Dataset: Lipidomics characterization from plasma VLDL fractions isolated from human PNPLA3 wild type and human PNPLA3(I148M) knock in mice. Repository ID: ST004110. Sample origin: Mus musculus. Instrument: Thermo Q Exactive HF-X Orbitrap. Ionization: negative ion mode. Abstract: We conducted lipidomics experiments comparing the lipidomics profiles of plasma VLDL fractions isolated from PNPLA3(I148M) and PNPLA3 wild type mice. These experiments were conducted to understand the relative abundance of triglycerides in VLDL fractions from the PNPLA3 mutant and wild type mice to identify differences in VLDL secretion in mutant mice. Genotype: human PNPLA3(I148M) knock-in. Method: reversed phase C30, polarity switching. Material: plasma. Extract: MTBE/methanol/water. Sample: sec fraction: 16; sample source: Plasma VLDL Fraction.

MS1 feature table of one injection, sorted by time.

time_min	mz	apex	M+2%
8.28	690.7830	5.3e4	-
8.28	621.8674	4.9e4	-
8.29	237.0757	6.0e4	-
8.31	238.0079	1.2e5	-
8.31	534.9314	8.5e4	-
8.31	339.9046	7.7e4	-
8.31	236.9299	7.7e4	-
8.31	514.9214	6.5e4	-
8.31	357.0644	6.1e4	-
8.32	208.0725	9.7e4	-
8.32	325.1844	7.7e4	-
8.33	249.9639	7.2e4	-
8.33	540.9239	6.9e4	-
8.33	542.8537	6.5e4	-
8.35	250.9804	9.3e4	-
8.35	548.9478	4.6e4	-
8.38	317.0966	6.9e4	-
8.38	367.1349	5.9e4	-
8.39	249.9638	7.5e4	-
8.39	466.9449	7.3e4	-
8.39	638.8130	6.5e4	-
8.39	636.8780	5.0e4	-
8.39	587.9055	4.4e4	-
8.41	514.8935	1.3e5	-
8.41	280.0898	7.4e4	-
8.41	773.6424	6.9e4	-
8.42	668.8424	6.3e4	-
8.44	249.0139	1.0e5	-
8.44	249.1184	8.9e4	-
8.44	727.6492	4.8e4	-
8.45	492.8564	4.5e4	-
8.47	343.1240	1.3e5	-
8.47	301.5256	6.9e4	-
8.47	632.8829	6.4e4	-
8.48	249.9637	8.4e4	-
8.48	582.8822	7.7e4	-
8.48	440.8897	4.9e4	-
8.50	535.9354	6.2e4	-
8.51	314.9093	9.8e4	-
8.51	458.8942	5.5e4	-
8.51	393.9431	5.0e4	-
8.53	224.8570	1.4e5	-
8.53	590.8974	7.1e4	-
8.53	399.9598	5.4e4	-
8.56	249.0097	1.2e5	-
8.56	367.1353	6.6e4	-
8.57	201.0989	7.5e4	-
8.57	616.8703	7.4e4	-
8.57	372.1270	7.3e4	-
8.57	384.9484	6.2e4	-
8.59	294.9538	7.1e4	-
8.59	237.0755	6.4e4	-
8.59	414.9852	5.4e4	-
8.60	446.9062	1.5e5	-
8.60	249.9640	8.8e4	-
8.60	212.9649	5.4e4	-
8.61	331.9730	1.3e5	-
8.63	244.1138	7.3e4	-
8.63	236.9297	7.2e4	-
8.63	602.8534	6.8e4	-
8.64	311.1692	1.1e5	-
8.64	249.1156	8.6e4	-
8.67	362.8760	5.8e4	-
8.67	688.9582	5.6e4	-
8.70	219.0983	7.3e4	-
8.72	372.1138	6.7e4	-
8.73	294.9537	6.4e4	-
8.73	638.8122	4.2e4	-
8.76	325.1841	6.4e4	-
8.78	466.9444	7.4e4	-
8.78	279.0097	5.2e4	-
8.79	287.0990	5.5e4	-
8.81	534.9312	9.8e4	-
8.81	514.9206	6.8e4	-
8.81	249.9639	6.7e4	-
8.82	248.8272	9.9e4	-
8.84	231.0481	7.3e4	-
8.84	367.1354	7.1e4	-
8.84	642.8071	5.9e4	-
8.87	250.1591	9.8e4	-
8.87	610.8423	9.2e4	-
8.87	247.7958	9.1e4	-
8.88	224.8554	1.4e5	-
8.88	484.9549	9.8e4	-
8.88	201.0988	7.9e4	-
8.88	237.0757	5.4e4	-
8.91	735.5820	5.8e4	-
8.92	212.9789	9.8e4	-
8.92	243.0604	6.2e4	-
8.94	212.9648	5.5e4	-
8.95	634.8813	5.3e4	-
8.98	248.9304	8.8e4	-
8.98	249.9635	7.4e4	-
8.98	668.8427	5.9e4	-
8.98	616.8697	4.9e4	-
9.00	249.0100	1.3e5	-
9.01	224.8565	1.4e5	-
9.03	249.1176	1.1e5	-
9.03	325.1843	7.6e4	-
9.04	249.9639	9.4e4	-
9.04	552.9423	7.6e4	-
9.07	219.0984	6.8e4	-
9.09	299.0979	7.0e4	-
9.09	602.8533	6.4e4	-
9.09	230.0412	6.4e4	-
9.10	472.9360	6.7e4	-
9.10	372.1273	5.7e4	-
9.10	253.1447	5.2e4	-
9.12	212.9647	7.0e4	-
9.12	534.9318	6.6e4	-
9.15	248.8312	9.3e4	-
9.18	562.8745	1.4e5	-
9.18	314.9094	9.5e4	-
9.18	330.1118	8.9e4	-
9.21	244.1138	9.7e4	-
9.21	359.1080	8.8e4	-
9.21	343.1239	8.7e4	-
9.21	339.9045	6.2e4	-
9.22	247.7960	9.5e4	-
9.23	267.0679	6.9e4	-
9.23	756.9461	6.3e4	-
9.25	362.9414	8.1e4	-
9.26	372.1272	7.7e4	-
9.28	249.9632	7.9e4	-
9.29	735.5816	9.1e4	-
9.29	346.9973	7.7e4	-
9.29	367.1353	6.4e4	-
9.29	294.9539	6.4e4	-
9.31	249.1159	1.1e5	-
9.34	616.8704	5.2e4	-
9.35	393.9431	6.2e4	-
9.37	250.9805	8.5e4	-
9.37	325.1843	8.2e4	-
9.37	212.9647	6.4e4	-
9.38	522.9113	4.2e4	-
9.40	582.8819	5.4e4	-
9.41	514.9214	8.1e4	-
9.41	249.9638	8.1e4	-
9.43	247.7960	7.6e4	-
9.46	590.8982	5.5e4	-
9.47	248.8301	1.1e5	-
9.47	472.9354	7.0e4	-
9.49	735.5818	7.1e4	-
9.49	610.8421	6.6e4	-
9.49	399.9599	5.2e4	-
9.50	330.1118	8.4e4	-
9.50	244.1138	7.6e4	-
9.50	688.9576	5.8e4	-
9.50	762.6009	4.4e4	-
9.52	638.8123	5.4e4	-
9.53	550.9448	7.2e4	-
9.54	243.0605	8.3e4	-
9.54	640.8104	5.2e4	-
9.57	550.8805	8.9e4	-
9.59	560.8756	2.0e5	-
9.59	562.8741	1.1e5	-
9.59	534.9311	8.3e4	-
9.59	384.9484	7.4e4	-
9.60	334.0262	9.3e4	-
9.60	610.8425	8.9e4	-
9.60	357.0643	5.9e4	-
9.62	249.9639	8.7e4	-
9.62	573.8915	5.7e4	-
9.63	634.8805	6.7e4	-
9.63	237.0757	5.4e4	-
9.65	231.0482	5.2e4	-
9.68	267.0680	7.6e4	-
9.71	339.9042	7.9e4	-
9.72	287.0696	6.2e4	-
9.72	280.0898	5.9e4	-
9.74	550.9444	7.1e4	-
9.74	514.9201	5.5e4	-
9.75	500.9066	6.1e4	-
9.75	343.1239	6.1e4	-
9.75	467.9483	6.0e4	-
9.77	248.7297	9.4e4	-
9.77	726.6457	8.4e4	-
9.78	403.0930	7.6e4	-
9.78	301.5260	6.2e4	-
9.80	642.8065	6.9e4	-
9.80	317.0965	5.8e4	-
9.81	249.9638	7.2e4	-
9.81	590.8973	5.6e4	-
9.82	248.9369	1.3e5	-
9.82	294.9538	9.6e4	-
9.82	466.9448	5.2e4	-
9.82	640.8096	5.1e4	-
9.84	249.0097	2.0e5	-
9.84	249.1179	1.1e5	-
9.84	311.1691	8.1e4	-
9.84	230.0412	6.3e4	-
9.85	304.9143	6.3e4	-
9.87	237.0757	6.1e4	-
9.88	250.9804	8.0e4	-
9.88	582.8816	6.8e4	-
9.88	301.5248	6.7e4	-
9.88	362.9416	6.2e4	-
9.90	247.7960	9.8e4	-
9.91	267.0680	7.0e4	-
9.94	359.1079	9.6e4	-
